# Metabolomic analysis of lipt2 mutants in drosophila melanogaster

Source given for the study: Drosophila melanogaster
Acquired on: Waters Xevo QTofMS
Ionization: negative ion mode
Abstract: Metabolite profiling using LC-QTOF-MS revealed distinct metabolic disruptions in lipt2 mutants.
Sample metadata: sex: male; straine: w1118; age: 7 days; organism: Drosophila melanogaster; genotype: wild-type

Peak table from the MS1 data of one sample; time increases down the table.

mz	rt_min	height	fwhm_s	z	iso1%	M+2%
226.139	13.94	9.1e0	5	-	-	-
179.058	13.94	3.0e0	7	-	-	-
157.996	13.95	2.8e1	4	-	-	-
142.023	13.95	2.5e1	13	-	-	-
115.007	13.96	6.5e0	8	-	-	-
144.972	13.98	1.5e1	4	-	-	-
155.068	13.98	1.2e1	5	-	-	-
181.844	13.98	3.0e0	7	-	-	-
117.023	13.99	8.1e0	4	-	-	-
129.088	13.99	3.0e0	4	-	-	-
161.083	13.99	3.0e0	6	-	-	-
104.953	14.00	1.1e1	7	-	-	-
114.981	14.00	3.5e0	6	-	-	-
375.264	14.01	2.0e1	11	-	-	-
338.178	14.01	3.0e0	5	-	-	-
415.165	14.02	2.6e1	4	-	-	-
134.898	14.02	1.8e1	5	-	-	-
92.931	14.02	1.1e1	20	-	-	-
164.024	14.02	9.1e0	7	-	-	-
118.971	14.02	8.7e0	4	-	-	-
115.041	14.02	5.4e0	6	-	-	-
178.856	14.02	3.0e0	6	-	-	-
202.094	14.03	1.7e1	7	-	-	-
99.044	14.03	7.0e0	11	-	-	-
158.231	14.03	2.0e0	8	-	-	-
105.018	14.05	7.0e0	6	-	-	-
133.015	14.05	6.1e0	6	-	-	-
275.176	14.05	4.7e0	5	-	-	-
61.991	14.05	2.0e0	5	-	-	-
165.066	14.05	2.0e0	4	-	-	-
257.812	14.05	2.0e0	6	-	-	-
157.084	14.06	1.1e1	5	-	-	-
131.943	14.06	1.1e1	8	-	-	-
60.021	14.06	7.1e0	5	-	-	-
73.030	14.06	3.4e0	11	-	-	-
219.046	14.07	1.7e1	11	-	-	-
162.979	14.07	3.0e0	4	-	-	-
195.812	14.08	9.1e0	6	-	-	-
161.087	14.08	6.7e0	6	-	-	-
96.044	14.08	2.0e0	4	-	-	-
134.893	14.09	3.0e1	8	-	-	-
169.050	14.09	1.0e1	8	-	-	-
90.998	14.09	6.1e0	8	-	-	-
112.898	14.09	4.9e0	5	-	-	-
132.945	14.10	2.3e1	11	-	-	-
348.153	14.10	1.3e1	7	-	-	-
180.859	14.10	5.1e0	8	-	-	-
116.977	14.12	1.3e1	8	-	-	-
125.001	14.12	3.0e0	5	-	-	-
127.078	14.13	2.7e1	5	-	-	-
92.931	14.13	1.1e1	20	-	-	-
91.002	14.13	9.1e0	6	-	-	-
361.190	14.13	3.0e0	4	-	-	-
134.946	14.14	1.0e1	13	-	-	-
120.925	14.14	7.1e0	8	-	-	-
61.987	14.14	3.0e0	6	-	-	-
213.166	14.14	1.1e0	4	-	-	-
202.093	14.15	1.9e1	4	-	-	-
87.044	14.15	1.6e1	7	-	-	-
175.099	14.15	8.1e0	4	-	-	-
90.026	14.15	3.0e0	5	-	-	-
129.093	14.16	1.5e1	6	-	-	-
143.030	14.16	1.5e1	15	-	-	-
349.168	14.16	5.9e0	7	-	-	-
158.190	14.16	4.0e0	5	-	-	-
200.097	14.17	3.6e1	7	-	-	-
74.941	14.17	1.6e1	26	-	-	-
170.073	14.17	5.1e0	5	-	-	-
178.864	14.17	2.0e0	4	-	-	-
121.030	14.19	7.1e0	3	-	-	-
110.898	14.20	1.4e1	6	-	-	-
135.041	14.20	1.0e1	9	-	-	-
218.052	14.20	1.0e1	12	-	-	-
223.020	14.20	5.1e0	5	-	-	-
220.702	14.20	3.0e0	4	-	-	-
209.168	14.21	2.0e1	4	-	-	-
91.006	14.21	9.2e0	7	-	-	-
156.100	14.22	1.4e1	6	-	-	-
85.032	14.22	8.1e0	6	-	-	-
61.992	14.22	5.1e0	4	-	-	-
215.128	14.23	2.9e1	6	-	-	-
132.946	14.23	1.3e1	6	-	-	-
220.959	14.23	4.0e0	7	-	-	-
60.016	14.24	8.3e0	6	-	-	-
134.944	14.24	7.5e0	6	-	-	-
197.810	14.24	7.1e0	4	-	-	-
364.178	14.26	5.5e0	4	-	-	-
128.956	14.27	2.4e1	5	-	-	-
157.089	14.27	1.4e1	8	-	-	-
275.060	14.27	1.4e1	6	-	-	-
133.011	14.27	1.1e1	7	-	-	-
212.980	14.28	1.9e1	8	-	-	-
212.075	14.29	2.8e1	5	-	-	-
344.201	14.29	2.2e1	4	-	-	-
136.891	14.29	1.6e1	13	-	-	-
87.008	14.29	1.3e1	28	-	-	-
165.019	14.29	9.0e0	4	-	-	-
186.151	14.29	8.3e0	4	-	-	-
143.977	14.29	6.8e0	4	-	-	-
332.180	14.31	9.2e0	4	-	-	-
